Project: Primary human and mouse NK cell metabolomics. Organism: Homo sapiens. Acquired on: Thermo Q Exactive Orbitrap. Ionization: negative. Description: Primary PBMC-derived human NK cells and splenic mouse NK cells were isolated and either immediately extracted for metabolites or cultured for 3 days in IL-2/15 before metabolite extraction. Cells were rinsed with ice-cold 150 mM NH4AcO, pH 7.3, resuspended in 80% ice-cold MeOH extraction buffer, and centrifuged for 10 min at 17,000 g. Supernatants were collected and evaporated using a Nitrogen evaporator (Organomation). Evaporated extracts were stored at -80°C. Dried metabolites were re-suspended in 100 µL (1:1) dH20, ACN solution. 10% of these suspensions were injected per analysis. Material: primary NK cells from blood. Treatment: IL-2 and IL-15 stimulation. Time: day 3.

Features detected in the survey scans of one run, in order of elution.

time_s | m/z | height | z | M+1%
561 | 449.996 | 1.1e4 | - | -
561 | 412.867 | 1.1e4 | - | -
561 | 318.862 | 9.7e3 | - | -
561 | 127.896 | 8.7e3 | - | -
561 | 254.919 | 7.3e3 | - | -
564 | 224.914 | 9.0e4 | - | -
564 | 319.042 | 4.4e4 | - | -
564 | 238.897 | 3.9e4 | - | -
564 | 300.883 | 3.5e4 | - | -
564 | 307.994 | 3.4e4 | - | -
564 | 233.085 | 3.0e4 | - | -
564 | 198.935 | 2.8e4 | - | -
564 | 217.118 | 2.5e4 | - | -
564 | 264.907 | 2.4e4 | - | -
564 | 167.943 | 2.4e4 | - | -
564 | 428.013 | 2.3e4 | - | -
564 | 298.876 | 2.1e4 | - | -
564 | 358.855 | 1.6e4 | - | -
564 | 347.986 | 1.5e4 | - | -
564 | 225.933 | 1.1e4 | - | -
564 | 380.836 | 9.8e3 | - | -
564 | 178.917 | 8.5e3 | - | -
564 | 256.907 | 8.2e3 | - | -
568 | 189.050 | 2.0e5 | - | -
568 | 228.995 | 6.6e4 | - | -
568 | 145.097 | 5.8e4 | - | -
568 | 157.010 | 2.9e4 | - | -
568 | 503.143 | 2.3e4 | - | -
568 | 278.889 | 2.0e4 | - | -
568 | 294.866 | 1.3e4 | - | -
568 | 282.905 | 1.3e4 | - | -
568 | 665.211 | 1.3e4 | - | -
568 | 240.888 | 1.2e4 | - | -
568 | 461.157 | 1.1e4 | - | -
568 | 111.936 | 9.7e3 | - | -
568 | 122.031 | 8.3e3 | - | -
571 | 587.027 | 1.3e5 | - | -
571 | 685.003 | 6.2e4 | - | -
571 | 176.940 | 4.9e4 | - | -
571 | 706.985 | 4.7e4 | - | -
